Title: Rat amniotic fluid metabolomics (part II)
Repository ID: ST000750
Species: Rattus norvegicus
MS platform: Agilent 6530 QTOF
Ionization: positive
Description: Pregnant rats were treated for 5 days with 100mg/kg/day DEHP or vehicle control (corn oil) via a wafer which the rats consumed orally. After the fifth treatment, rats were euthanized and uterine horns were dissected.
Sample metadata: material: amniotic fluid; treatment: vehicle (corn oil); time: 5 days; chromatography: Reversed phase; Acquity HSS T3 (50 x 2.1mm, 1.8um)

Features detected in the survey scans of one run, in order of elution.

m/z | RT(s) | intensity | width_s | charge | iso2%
179.069 | 277 | 3.2e3 | 6 | - | -
183.100 | 277 | 2.7e3 | 6 | 1 | -
129.984 | 278 | 2.9e3 | 5 | - | -
164.070 | 279 | 2.0e3 | 5 | - | -
134.040 | 279 | 1.7e3 | 62 | - | -
267.044 | 281 | 2.9e3 | 10 | - | -
168.011 | 281 | 2.3e3 | 6 | - | -
169.015 | 281 | 2.0e3 | 6 | - | -
215.023 | 282 | 8.3e3 | 9 | - | -
175.034 | 282 | 7.7e3 | 9 | - | -
242.064 | 282 | 3.0e3 | 11 | - | -
166.055 | 282 | 2.7e3 | 5 | - | -
267.047 | 282 | 2.6e3 | 7 | - | -
153.031 | 282 | 2.3e3 | 11 | - | -
216.059 | 282 | 2.1e3 | 4 | - | -
237.004 | 282 | 1.8e3 | 11 | - | -
189.531 | 282 | 3.8e3 | 5 | - | -
226.017 | 282 | 3.6e3 | 7 | - | -
257.036 | 282 | 3.0e3 | 10 | - | -
321.063 | 282 | 2.7e3 | 6 | - | -
211.051 | 282 | 2.5e3 | 6 | - | -
128.987 | 284 | 2.2e3 | 38 | - | -
158.997 | 284 | 2.5e3 | 7 | - | -
136.057 | 284 | 1.8e3 | 5 | - | -
181.090 | 286 | 3.4e3 | 6 | - | -
202.048 | 287 | 7.3e3 | 8 | - | -
105.034 | 287 | 3.6e3 | 8 | - | -
155.016 | 287 | 1.8e3 | 9 | - | -
369.214 | 288 | 2.9e3 | 13 | 2 | -
226.015 | 288 | 2.2e3 | 3 | - | -
214.086 | 289 | 1.7e3 | 5 | - | -
130.158 | 291 | 2.2e3 | 5 | - | -
143.106 | 291 | 2.1e3 | 10 | - | -
178.122 | 291 | 2.0e3 | 45 | - | -
130.003 | 291 | 1.8e3 | 6 | - | -
190.050 | 291 | 3.9e3 | 10 | - | -
143.999 | 291 | 2.7e3 | 6 | - | -
170.990 | 293 | 1.8e3 | 19 | - | -
158.998 | 293 | 2.5e3 | 10 | - | -
127.986 | 294 | 1.9e3 | 23 | - | -
132.004 | 294 | 3.8e3 | 96 | - | -
143.034 | 294 | 2.2e3 | 28 | - | -
229.064 | 295 | 4.5e3 | 5 | - | -
115.958 | 295 | 1.8e3 | 25 | - | -
174.055 | 296 | 1.8e3 | 5 | - | -
166.086 | 296 | 1.8e3 | 15 | - | -
85.043 | 298 | 1.8e3 | 18 | - | -
234.134 | 299 | 6.8e3 | 8 | - | -
256.117 | 299 | 3.7e3 | 8 | - | -
170.990 | 299 | 2.0e3 | 13 | - | -
144.988 | 299 | 1.8e3 | 4 | - | -
143.960 | 299 | 2.2e3 | 46 | - | -
136.545 | 299 | 2.0e3 | 8 | - | -
157.060 | 299 | 1.7e3 | 7 | - | -
241.109 | 300 | 2.7e3 | 4 | - | -
126.983 | 300 | 7.3e3 | 112 | - | -
184.993 | 300 | 2.2e3 | 8 | - | -
277.134 | 301 | 3.6e3 | 5 | - | -
130.003 | 301 | 2.0e3 | 12 | - | -
184.997 | 301 | 2.0e3 | 4 | - | -
85.042 | 302 | 1.8e3 | 5 | - | -
127.986 | 303 | 1.7e3 | 8 | - | -
197.081 | 303 | 1.7e3 | 6 | - | -
232.119 | 304 | 2.4e3 | 6 | - | -
254.102 | 304 | 1.7e3 | 11 | - | -
116.028 | 305 | 2.3e3 | 94 | - | -
151.036 | 305 | 2.8e3 | 63 | - | -
129.985 | 306 | 3.2e3 | 6 | - | -
129.980 | 308 | 3.3e3 | 20 | - | -
143.999 | 308 | 3.1e3 | 17 | - | -
144.986 | 308 | 1.7e3 | 10 | - | -
259.089 | 309 | 3.8e3 | 3 | - | -
115.966 | 311 | 1.8e3 | 18 | - | -
86.103 | 311 | 1.7e3 | 3 | - | -
182.995 | 312 | 3.9e3 | 3 | - | -
265.129 | 312 | 1.8e3 | 7 | - | -
194.126 | 312 | 3.6e3 | 5 | - | -
85.050 | 312 | 1.8e3 | 4 | - | -
261.134 | 313 | 3.5e3 | 5 | - | -
262.134 | 313 | 1.8e3 | 4 | - | -
127.994 | 316 | 1.9e3 | 16 | - | -
93.055 | 317 | 7.0e3 | 8 | - | -
274.084 | 318 | 2.3e3 | 8 | - | -
65.047 | 318 | 1.9e3 | 8 | - | -
273.076 | 318 | 4.6e3 | 8 | - | -
195.121 | 319 | 2.2e3 | 5 | - | -
223.104 | 319 | 1.8e3 | 14 | - | -
182.999 | 320 | 3.5e3 | 7 | - | -
295.160 | 320 | 2.9e3 | 4 | 1 | -
132.012 | 321 | 3.7e3 | 16 | - | -
85.051 | 321 | 1.8e3 | 5 | - | -
116.037 | 322 | 2.1e3 | 18 | - | -
159.007 | 322 | 2.7e3 | 16 | - | -
128.994 | 322 | 1.7e3 | 16 | - | -
144.007 | 323 | 2.7e3 | 6 | - | -
151.045 | 323 | 2.1e3 | 16 | - | -
185.005 | 323 | 2.0e3 | 4 | - | -
182.993 | 323 | 3.9e3 | 6 | - | -
130.011 | 324 | 1.9e3 | 5 | - | -
178.127 | 324 | 1.9e3 | 11 | - | -
132.110 | 325 | 3.6e3 | 17 | - | -
251.057 | 325 | 3.6e3 | 4 | - | -
97.977 | 325 | 2.6e3 | 20 | - | -
141.097 | 325 | 1.8e3 | 6 | - | -
181.091 | 325 | 7.2e3 | 4 | - | -
148.047 | 326 | 1.8e3 | 3 | - | -
126.992 | 326 | 6.8e3 | 17 | - | -
171.023 | 326 | 3.2e3 | 11 | - | -
114.017 | 326 | 1.8e3 | 6 | - | -
86.101 | 326 | 1.7e3 | 31 | - | -
61.012 | 327 | 1.9e3 | 8 | - | -
96.969 | 327 | 2.0e3 | 21 | - | -
129.984 | 328 | 3.4e3 | 22 | - | -
85.048 | 328 | 1.9e3 | 6 | - | -
115.959 | 329 | 2.3e3 | 84 | - | -
143.039 | 329 | 1.9e3 | 10 | - | -
182.990 | 330 | 3.9e3 | 6 | - | -
144.000 | 331 | 3.1e3 | 5 | - | -
185.001 | 331 | 2.3e3 | 7 | - | -
116.072 | 332 | 1.8e3 | 9 | - | -
118.088 | 332 | 2.6e3 | 9 | - | -
226.108 | 333 | 1.9e3 | 10 | - | -
178.123 | 333 | 1.9e3 | 125 | - | -
184.995 | 335 | 1.9e3 | 6 | - | -
116.520 | 335 | 1.9e3 | 6 | - | -
170.992 | 335 | 1.9e3 | 15 | - | -
216.065 | 336 | 3.9e3 | 7 | - | -
194.117 | 336 | 4.2e3 | 4 | - | -
143.998 | 336 | 3.4e3 | 5 | - | -
132.102 | 336 | 3.3e3 | 193 | - | -
281.102 | 337 | 2.6e3 | 5 | - | -
185.001 | 337 | 2.1e3 | 10 | - | -
118.086 | 339 | 2.1e3 | 3 | - | -
85.044 | 339 | 2.0e3 | 12 | - | -
116.070 | 339 | 1.9e3 | 52 | - | -
151.038 | 340 | 2.2e3 | 34 | - | -
144.987 | 340 | 1.9e3 | 85 | - | -
118.086 | 343 | 2.6e3 | 232 | - | -
229.062 | 344 | 4.3e3 | 5 | - | -
184.997 | 345 | 2.2e3 | 4 | - | -
334.142 | 347 | 4.9e3 | 10 | 1 | -
136.045 | 347 | 1.7e3 | 8 | - | -
184.999 | 349 | 2.1e3 | 4 | - | -
295.152 | 355 | 2.1e3 | 5 | - | -
129.983 | 356 | 3.6e3 | 23 | - | -
170.993 | 357 | 1.7e3 | 6 | - | -
134.041 | 359 | 1.7e3 | 48 | - | -
305.159 | 360 | 5.6e3 | 4 | 1 | -
423.262 | 360 | 4.6e3 | 9 | 1 | -
305.158 | 360 | 5.6e3 | 8 | 1 | -
85.043 | 361 | 2.2e3 | 21 | - | -
127.986 | 362 | 2.4e3 | 57 | - | -
211.094 | 363 | 1.7e3 | 8 | - | -
151.037 | 365 | 2.2e3 | 47 | - | -
379.195 | 365 | 8.1e3 | 5 | 1 | -
170.989 | 365 | 2.3e3 | 30 | - | -
144.985 | 365 | 1.8e3 | 13 | - | -
184.997 | 367 | 2.5e3 | 10 | - | -
217.040 | 368 | 2.3e3 | 11 | - | -
132.005 | 368 | 3.8e3 | 67 | - | -
61.009 | 368 | 2.4e3 | 8 | - | -
136.045 | 369 | 1.8e3 | 6 | - | -
263.140 | 369 | 3.0e3 | 25 | - | -
170.990 | 370 | 2.2e3 | 95 | - | -
129.981 | 370 | 3.6e3 | 6 | - | -
143.999 | 372 | 3.4e3 | 52 | - | -
186.995 | 372 | 1.7e3 | 7 | - | -
140.068 | 375 | 2.3e3 | 149 | - | -
267.080 | 376 | 4.8e3 | 7 | - | -
162.539 | 376 | 3.6e3 | 7 | - | -
184.998 | 376 | 2.1e3 | 5 | - | -
246.102 | 377 | 1.7e3 | 6 | - | -
203.140 | 378 | 3.4e3 | 5 | - | -
295.152 | 378 | 3.0e3 | 5 | - | -
160.134 | 379 | 3.1e3 | 4 | - | -
129.984 | 380 | 3.5e3 | 11 | - | -
134.039 | 380 | 1.8e3 | 22 | - | -
345.135 | 380 | 1.8e3 | 6 | - | -
186.054 | 381 | 4.5e3 | 4 | - | -
146.063 | 381 | 4.4e3 | 5 | 1 | -
385.128 | 381 | 3.9e3 | 7 | 1 | -
171.099 | 381 | 3.0e3 | 6 | - | -
217.040 | 381 | 2.5e3 | 8 | - | -
184.995 | 382 | 2.5e3 | 12 | - | -
327.124 | 382 | 1.7e3 | 6 | - | -
61.008 | 382 | 2.1e3 | 9 | - | -
127.044 | 382 | 2.0e3 | 6 | - | -
184.999 | 384 | 2.3e3 | 7 | - | -
212.118 | 384 | 1.9e3 | 5 | - | -
222.960 | 385 | 1.8e3 | 84 | - | -
233.092 | 387 | 3.5e3 | 6 | - | -
273.085 | 388 | 1.8e3 | 7 | - | -
295.151 | 389 | 1.8e3 | 5 | - | -
85.043 | 390 | 2.3e3 | 22 | - | -
329.140 | 395 | 4.0e3 | 7 | 1 | -
311.128 | 395 | 1.8e3 | 7 | - | -
369.132 | 396 | 6.8e3 | 7 | - | -
283.134 | 396 | 2.0e3 | 8 | 1 | -
285.149 | 396 | 1.8e3 | 7 | 1 | -
127.558 | 396 | 5.2e3 | 5 | - | -
182.566 | 396 | 4.2e3 | 8 | - | -
234.080 | 396 | 2.0e3 | 5 | - | -
136.042 | 396 | 1.7e3 | 27 | - | -
259.087 | 397 | 5.1e3 | 5 | - | -
155.038 | 397 | 3.3e3 | 5 | 1 | -
118.552 | 397 | 2.7e3 | 5 | - | -
59.050 | 397 | 2.8e3 | 4 | - | -
127.985 | 398 | 2.3e3 | 5 | - | -
371.242 | 398 | 1.9e3 | 4 | 1 | -
129.983 | 399 | 4.1e3 | 20 | - | -
263.128 | 399 | 1.8e3 | 3 | - | -
127.987 | 400 | 2.1e3 | 8 | - | -
116.029 | 402 | 2.2e3 | 106 | - | -
183.064 | 403 | 3.9e3 | 7 | - | -
127.984 | 406 | 2.3e3 | 10 | - | -
184.995 | 407 | 2.7e3 | 11 | - | -
196.095 | 408 | 2.2e3 | 6 | - | -
186.996 | 409 | 1.8e3 | 53 | - | -
136.041 | 410 | 1.8e3 | 15 | - | -
85.043 | 411 | 2.2e3 | 15 | - | -
151.036 | 411 | 2.2e3 | 20 | - | -
255.129 | 412 | 6.0e3 | 4 | 1 | -
143.997 | 413 | 4.0e3 | 35 | - | -
184.998 | 413 | 2.6e3 | 8 | - | -
143.034 | 414 | 2.4e3 | 173 | - | -
197.116 | 414 | 2.0e3 | 5 | - | -
115.959 | 415 | 2.3e3 | 64 | - | -
207.100 | 416 | 3.4e3 | 5 | - | -
222.960 | 417 | 1.8e3 | 30 | - | -
134.040 | 417 | 1.7e3 | 45 | - | -
158.999 | 419 | 3.4e3 | 89 | - | -
123.005 | 419 | 2.0e3 | 122 | - | -
144.986 | 420 | 2.1e3 | 66 | - | -
85.043 | 421 | 2.3e3 | 5 | - | -
349.184 | 421 | 8.1e3 | 5 | 1 | -
260.187 | 421 | 3.8e3 | 4 | - | -
297.139 | 423 | 4.8e3 | 4 | 1 | -
123.526 | 423 | 2.1e3 | 7 | - | -
299.154 | 424 | 2.9e3 | 5 | 1 | -
184.995 | 425 | 2.5e3 | 4 | - | -
196.095 | 429 | 5.2e3 | 6 | - | -
174.112 | 429 | 3.6e3 | 7 | 1 | -
127.042 | 429 | 2.5e3 | 5 | - | -
128.107 | 429 | 1.8e3 | 7 | - | -
184.997 | 431 | 2.6e3 | 16 | - | -
85.042 | 431 | 2.3e3 | 7 | - | -
143.998 | 433 | 4.3e3 | 20 | - | -
263.127 | 433 | 2.4e3 | 6 | - | -
187.084 | 434 | 1.7e3 | 5 | - | -
215.126 | 436 | 7.4e3 | 5 | - | -
116.034 | 437 | 1.9e3 | 4 | - | -
194.120 | 437 | 3.5e3 | 4 | - | -
168.984 | 438 | 1.7e3 | 29 | - | -
211.130 | 441 | 3.6e3 | 4 | - | -
136.042 | 441 | 1.8e3 | 8 | - | -
459.130 | 441 | 1.7e3 | 6 | - | -
219.101 | 443 | 2.4e3 | 6 | - | -
182.565 | 444 | 8.2e3 | 6 | - | -
426.123 | 444 | 4.1e3 | 6 | 1 | -
311.129 | 444 | 4.1e3 | 6 | - | -
203.079 | 444 | 3.9e3 | 6 | - | -
183.072 | 444 | 2.6e3 | 5 | - | -
215.126 | 445 | 2.9e3 | 7 | - | -
116.069 | 446 | 2.0e3 | 62 | - | -
222.959 | 452 | 1.9e3 | 28 | - | -
127.986 | 453 | 2.8e3 | 89 | - | -
143.998 | 455 | 4.0e3 | 17 | - | -
184.997 | 455 | 2.7e3 | 16 | - | -
85.043 | 456 | 2.4e3 | 15 | - | -
181.086 | 456 | 1.7e3 | 8 | - | -
147.058 | 457 | 5.6e3 | 6 | 1 | 19
144.001 | 459 | 3.7e3 | 6 | - | -
143.035 | 459 | 1.7e3 | 4 | - | -
362.242 | 460 | 4.5e3 | 9 | 1 | -
230.078 | 461 | 4.3e3 | 6 | 1 | -
210.113 | 461 | 2.1e3 | 5 | - | -
208.098 | 462 | 4.4e3 | 6 | - | -
136.038 | 462 | 1.9e3 | 4 | - | -
222.960 | 462 | 1.8e3 | 23 | - | -
85.043 | 463 | 2.8e3 | 29 | - | -
178.123 | 464 | 1.7e3 | 8 | - | -
227.091 | 465 | 2.9e3 | 5 | - | -
151.036 | 465 | 2.3e3 | 83 | - | -
170.990 | 468 | 2.2e3 | 16 | - | -
168.985 | 469 | 1.7e3 | 8 | - | -
134.040 | 470 | 1.8e3 | 36 | - | -
128.107 | 473 | 2.2e3 | 6 | - | -
211.142 | 473 | 1.9e3 | 3 | - | -
239.093 | 474 | 3.5e3 | 5 | - | -
194.118 | 474 | 4.8e3 | 167 | - | -
136.041 | 474 | 2.0e3 | 13 | - | -
371.230 | 476 | 1.7e3 | 4 | - | -
393.211 | 476 | 7.4e3 | 4 | 1 | -
186.996 | 478 | 2.0e3 | 6 | - | -
144.986 | 480 | 2.2e3 | 29 | - | -
143.960 | 481 | 3.1e3 | 152 | - | -
136.042 | 481 | 1.7e3 | 9 | - | -
184.993 | 483 | 3.0e3 | 5 | - | -
143.997 | 484 | 4.0e3 | 35 | - | -
211.144 | 486 | 7.7e3 | 4 | 1 | -
168.984 | 488 | 1.9e3 | 6 | - | -
115.958 | 489 | 2.0e3 | 32 | - | -
275.080 | 489 | 3.4e3 | 6 | - | -
282.015 | 490 | 1.8e3 | 6 | - | -
209.129 | 491 | 2.1e3 | 6 | - | -
185.114 | 491 | 1.8e3 | 9 | - | -
167.106 | 491 | 2.5e3 | 6 | - | -
225.111 | 492 | 6.0e3 | 7 | - | -
204.125 | 492 | 2.3e3 | 4 | - | -
140.068 | 492 | 2.2e3 | 30 | - | -
226.108 | 493 | 2.6e3 | 7 | - | -
140.068 | 495 | 1.9e3 | 4 | - | -
142.049 | 496 | 2.1e3 | 5 | - | -
202.017 | 496 | 1.9e3 | 5 | - | -
197.114 | 497 | 4.6e3 | 3 | - | -
127.985 | 497 | 2.6e3 | 21 | - | -
136.041 | 497 | 1.9e3 | 11 | - | -
97.971 | 498 | 3.0e3 | 183 | - | -
85.043 | 501 | 2.6e3 | 24 | - | -
170.989 | 502 | 2.0e3 | 27 | - | -
151.035 | 503 | 2.0e3 | 4 | - | -
222.960 | 503 | 1.9e3 | 19 | - | -
176.071 | 503 | 3.0e3 | 6 | - | -
184.995 | 504 | 3.0e3 | 19 | - | -
177.069 | 506 | 2.2e3 | 5 | - | -
466.216 | 507 | 1.7e3 | 4 | - | -
467.150 | 508 | 4.0e3 | 8 | 1 | -
412.211 | 508 | 2.7e3 | 8 | - | -
731.240 | 509 | 7.9e3 | 7 | 1 | -
191.571 | 509 | 5.3e3 | 8 | 2 | -
775.231 | 509 | 3.0e3 | 6 | 1 | -
417.118 | 509 | 2.0e3 | 8 | 1 | -
190.591 | 509 | 1.9e3 | 3 | - | -
249.101 | 509 | 1.8e3 | 5 | - | -
301.144 | 510 | 6.6e3 | 6 | 1 | -
473.116 | 510 | 5.1e3 | 8 | 1 | 11
335.123 | 510 | 5.1e3 | 6 | 2 | -
385.105 | 510 | 3.1e3 | 5 | 1 | -
774.235 | 510 | 2.8e3 | 7 | - | -
235.082 | 510 | 2.7e3 | 7 | - | -
447.076 | 510 | 2.5e3 | 8 | - | -
160.570 | 510 | 2.4e3 | 8 | - | -
933.287 | 510 | 1.9e3 | 6 | 2 | -
675.276 | 510 | 1.8e3 | 5 | - | -
737.256 | 510 | 7.1e3 | 6 | 1 | 30
741.244 | 510 | 6.6e3 | 5 | 2 | -
203.581 | 510 | 5.8e3 | 7 | - | -
297.150 | 510 | 5.3e3 | 5 | 1 | -
904.309 | 510 | 5.2e3 | 4 | 2 | -
169.576 | 510 | 5.1e3 | 8 | 2 | -
347.150 | 510 | 4.6e3 | 5 | 1 | -
747.211 | 510 | 4.3e3 | 5 | 1 | -
162.053 | 510 | 3.3e3 | 7 | - | -
483.123 | 510 | 3.0e3 | 5 | 1 | 96
746.204 | 510 | 2.5e3 | 6 | - | -
704.273 | 510 | 1.9e3 | 4 | 2 | -
731.736 | 510 | 1.9e3 | 7 | - | -
190.089 | 511 | 6.4e3 | 8 | - | -
304.123 | 511 | 6.3e3 | 6 | 2 | -
777.240 | 511 | 4.0e3 | 7 | 1 | 34
237.127 | 511 | 3.6e3 | 4 | - | -
221.132 | 511 | 3.3e3 | 6 | - | -
409.125 | 511 | 2.9e3 | 7 | - | -
723.255 | 511 | 2.6e3 | 4 | 2 | -
209.126 | 511 | 2.3e3 | 4 | - | -
720.256 | 511 | 1.9e3 | 5 | 1 | -
911.791 | 511 | 1.9e3 | 4 | 2 | -
361.164 | 511 | 1.8e3 | 6 | 1 | -
716.614 | 511 | 1.7e3 | 4 | - | -
773.233 | 511 | 5.7e3 | 6 | - | -
214.069 | 512 | 3.9e3 | 8 | 2 | -
478.089 | 512 | 2.1e3 | 7 | - | -
415.126 | 512 | 2.0e3 | 9 | - | -
211.096 | 512 | 6.7e3 | 6 | - | -
204.561 | 512 | 4.5e3 | 8 | - | -
219.100 | 512 | 3.1e3 | 6 | - | -
213.102 | 512 | 2.3e3 | 6 | - | -
371.142 | 513 | 2.2e3 | 3 | - | -
558.167 | 513 | 2.2e3 | 8 | 2 | -
225.107 | 513 | 1.9e3 | 4 | - | -
181.085 | 514 | 2.7e3 | 9 | - | -
148.076 | 515 | 4.2e3 | 4 | - | -
186.993 | 517 | 1.7e3 | 12 | - | -
85.043 | 518 | 2.6e3 | 5 | - | -
211.096 | 520 | 2.1e3 | 3 | - | -
184.992 | 522 | 3.1e3 | 6 | - | -
260.092 | 522 | 1.9e3 | 5 | - | -
238.108 | 523 | 2.6e3 | 5 | - | -
178.123 | 523 | 2.0e3 | 141 | - | -
437.237 | 524 | 6.4e3 | 4 | - | -
222.960 | 527 | 2.0e3 | 37 | - | -
168.984 | 527 | 1.9e3 | 7 | - | -
239.135 | 529 | 2.3e3 | 12 | - | -
151.037 | 529 | 2.1e3 | 21 | - | -
594.045 | 530 | 2.3e3 | 11 | 2 | -
593.796 | 530 | 1.9e3 | 14 | 1 | -
186.995 | 530 | 1.8e3 | 23 | - | -
99.971 | 533 | 1.7e3 | 18 | - | -
594.295 | 533 | 1.9e3 | 15 | - | -
204.087 | 534 | 5.3e3 | 5 | 2 | -
